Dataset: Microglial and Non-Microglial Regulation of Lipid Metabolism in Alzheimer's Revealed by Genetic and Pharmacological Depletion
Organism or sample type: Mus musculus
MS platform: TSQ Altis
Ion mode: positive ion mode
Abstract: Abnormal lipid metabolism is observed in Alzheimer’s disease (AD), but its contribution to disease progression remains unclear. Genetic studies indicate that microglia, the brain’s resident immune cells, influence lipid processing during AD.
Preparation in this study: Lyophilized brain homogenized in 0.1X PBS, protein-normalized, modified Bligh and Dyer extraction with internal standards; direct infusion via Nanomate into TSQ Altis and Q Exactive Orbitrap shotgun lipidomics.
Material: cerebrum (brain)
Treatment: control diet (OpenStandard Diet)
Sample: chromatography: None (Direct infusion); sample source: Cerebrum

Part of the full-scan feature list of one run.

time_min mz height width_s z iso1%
5.08 969.5 2.1e5 252 - -
5.08 968.7 2.1e5 269 - -
5.08 999.0 2.0e5 262 - -
5.08 963.3 1.9e5 256 - -
5.08 648.7 1.9e5 261 - -
5.08 865.3 1.9e5 256 - -
5.08 955.5 1.8e5 8 - -
5.08 626.3 1.5e5 13 - -
5.08 614.7 1.4e5 4 - -
5.09 667.6 2.2e5 265 - -
5.09 690.0 2.2e5 250 - -
5.09 943.2 2.2e5 261 - -
5.09 942.2 2.1e5 250 - -
5.09 615.7 2.1e5 264 - -
5.09 638.7 1.9e5 251 - -
5.09 606.7 1.9e5 250 - -
5.09 938.2 1.9e5 247 1 92
5.09 956.3 1.9e5 251 - -
5.09 628.2 1.7e5 257 - -
5.09 962.2 1.2e5 261 - -
5.10 703.0 2.2e5 254 - -
5.10 641.8 2.1e5 27 - -
5.10 926.4 2.1e5 14 - -
5.10 880.0 2.1e5 255 - -
5.10 892.3 2.0e5 258 - -
5.10 671.1 2.0e5 264 - -
5.10 644.9 2.0e5 252 - -
5.10 978.2 1.8e5 12 - -
5.10 900.1 1.6e5 255 - -
5.12 609.4 2.1e5 47 - -
5.12 896.3 2.0e5 5 - -
5.12 987.2 2.0e5 252 - -
5.12 635.2 1.9e5 257 - -
5.12 946.9 1.9e5 252 - -
5.12 616.3 1.9e5 14 - -
5.12 994.2 1.8e5 22 - -
5.12 989.1 1.8e5 250 - -
5.12 643.1 1.7e5 249 - -
5.12 959.8 1.7e5 9 - -
5.12 976.7 1.5e5 252 - -
5.12 607.6 1.5e5 8 - -
5.13 655.5 2.2e5 48 - -
5.13 926.7 2.2e5 251 - -
5.13 656.3 2.1e5 313 - -
5.13 618.0 2.0e5 9 - -
5.13 621.8 2.0e5 17 - -
5.13 976.2 2.0e5 252 - -
5.13 634.3 2.0e5 274 - -
5.13 611.7 1.9e5 270 - -
5.13 980.0 1.8e5 257 - -
5.13 965.9 1.8e5 250 - -
5.13 992.7 1.7e5 250 - -
5.14 662.7 2.2e5 34 - -
5.14 615.0 2.1e5 16 - -
5.14 643.7 2.1e5 30 - -
5.14 624.1 2.0e5 254 - -
5.14 916.6 2.0e5 254 - -
5.14 601.2 2.0e5 7 - -
5.14 650.4 1.7e5 8 - -
5.16 993.3 2.2e5 10 - -
5.16 877.9 2.1e5 12 - -
5.16 909.6 2.0e5 7 - -
5.16 713.7 2.0e5 256 - -
5.16 866.9 1.9e5 19 - -
5.16 628.5 1.9e5 20 - -
5.16 689.3 1.8e5 251 - -
5.17 603.3 2.1e5 27 - -
5.17 951.2 2.0e5 6 - -
5.17 649.4 2.0e5 253 - -
5.17 706.8 2.0e5 14 - -
5.17 626.7 1.9e5 14 - -
5.18 963.7 2.2e5 11 - -
5.18 974.6 2.1e5 29 - -
5.18 636.3 2.0e5 30 - -
5.18 969.9 2.0e5 9 - -
5.18 859.1 2.0e5 253 - -
5.18 638.2 1.9e5 254 - -
5.18 966.5 1.8e5 255 - -
5.20 729.0 2.2e5 255 - -
5.20 613.7 2.1e5 257 - -
5.20 982.7 2.0e5 261 - -
5.20 699.2 1.9e5 7 - -
5.20 922.1 1.9e5 9 - -
5.20 992.5 1.7e5 5 - -
5.20 938.6 1.6e5 253 - -
5.21 942.0 2.0e5 17 - -
5.21 619.5 2.0e5 256 - -
5.21 925.0 1.9e5 34 - -
5.21 606.4 1.9e5 10 - -
5.21 917.9 1.9e5 257 - -
5.21 923.9 1.8e5 33 - -
5.21 660.5 1.8e5 256 - -
5.21 999.5 1.8e5 4 - -
5.21 997.8 1.7e5 23 - -
5.21 656.1 1.6e5 13 - -
5.22 993.6 2.2e5 18 - -
5.22 659.0 2.1e5 21 - -
5.22 969.2 1.9e5 8 - -
5.22 995.0 1.8e5 262 - -
5.24 684.9 2.0e5 12 - -
5.24 666.1 1.8e5 18 - -
5.25 948.1 2.2e5 8 - -
5.25 629.9 2.1e5 18 - -
5.25 664.6 2.1e5 19 - -
5.25 984.4 2.1e5 30 - -
5.25 983.2 2.0e5 275 - -
5.25 986.7 2.0e5 260 1 96
5.25 970.3 2.0e5 261 - -
5.25 967.7 2.0e5 20 - -
5.25 958.5 2.0e5 262 - -
5.25 702.7 2.0e5 14 - -
5.26 889.5 2.2e5 268 - -
5.26 612.6 2.0e5 270 - -
5.26 942.6 2.0e5 277 - -
5.26 935.3 2.0e5 10 - -
5.26 685.8 1.8e5 8 - -
5.26 661.0 1.8e5 258 - -
5.26 991.4 1.8e5 264 - -
5.28 948.5 2.1e5 262 - -
5.28 920.3 2.1e5 264 - -
5.28 883.4 2.0e5 259 - -
5.28 952.7 2.0e5 14 - -
5.28 931.9 2.0e5 22 - -
5.28 627.2 1.9e5 286 - -
5.28 668.2 1.9e5 15 - -
5.29 939.0 2.2e5 10 1 88
5.29 661.6 2.1e5 261 - -
5.29 717.0 1.9e5 12 - -
5.29 657.1 1.8e5 10 - -
5.29 608.4 1.7e5 22 - -
5.30 987.8 2.2e5 16 - -
5.30 977.0 2.2e5 14 - -
5.30 644.3 2.0e5 267 - -
5.30 929.1 2.0e5 12 - -
5.30 963.0 2.0e5 12 - -
5.30 610.4 2.0e5 281 - -
5.30 617.7 1.9e5 10 - -
5.32 865.9 2.2e5 5 - -
5.32 606.8 2.1e5 2 - -
5.32 956.6 2.1e5 12 - -
5.32 928.0 2.0e5 24 - -
5.32 955.9 2.0e5 16 1 95
5.32 720.1 1.9e5 264 - -
5.32 610.0 1.7e5 18 - -
5.33 729.0 2.1e5 11 - -
5.33 661.8 1.9e5 46 - -
5.33 947.3 1.8e5 11 - -
5.34 971.3 2.1e5 269 - -
5.34 960.9 2.1e5 12 - -
5.34 991.8 2.0e5 22 - -
5.34 704.0 2.0e5 6 - -
5.34 979.4 1.9e5 17 - -
5.34 703.1 1.9e5 26 - -
5.36 604.3 2.2e5 63 - -
5.36 602.9 2.2e5 6 - -
5.36 852.2 2.2e5 18 - -
5.36 992.7 2.1e5 25 - -
5.36 637.7 2.0e5 6 - -
5.36 614.4 1.9e5 52 - -
5.36 971.8 1.8e5 37 - -
5.36 876.1 1.8e5 17 - -
5.37 920.9 2.2e5 12 - -
5.37 996.2 2.1e5 26 - -
5.37 868.9 2.0e5 12 - -
5.37 658.5 1.7e5 16 - -
5.38 689.2 2.2e5 14 - -
5.38 930.2 2.1e5 34 - -
5.38 720.6 2.1e5 6 - -
5.38 600.9 1.9e5 14 - -
5.38 953.0 1.8e5 4 - -
5.38 951.2 1.1e5 4 - -
5.40 975.4 2.1e5 16 - -
5.40 957.9 2.1e5 12 - -
5.40 947.8 2.1e5 46 - -
5.40 614.8 2.1e5 6 - -
5.40 985.5 2.0e5 24 - -
5.40 663.1 2.0e5 19 - -
5.40 992.3 2.0e5 6 - -
5.40 881.6 1.8e5 5 - -
5.40 928.4 1.8e5 5 - -
5.40 686.2 1.8e5 15 - -
5.40 640.2 1.8e5 10 - -
5.40 656.0 1.7e5 11 - -
5.41 925.9 2.2e5 20 - -
5.41 905.8 1.7e5 3 - -
5.42 626.3 2.1e5 24 - -
5.42 891.6 2.1e5 17 - -
5.42 895.5 2.0e5 16 - -
5.42 933.1 1.8e5 289 - -
5.44 713.5 2.2e5 16 - -
5.44 956.2 2.0e5 22 - -
5.44 938.1 1.9e5 10 - -
5.44 979.8 1.7e5 4 - -
5.44 675.8 1.7e5 9 - -
5.45 976.6 2.0e5 36 - -
5.45 607.9 2.0e5 10 - -
5.45 969.4 2.0e5 6 - -
5.45 706.2 2.0e5 30 - -
5.45 887.1 1.9e5 274 - -
5.45 985.0 1.6e5 8 - -
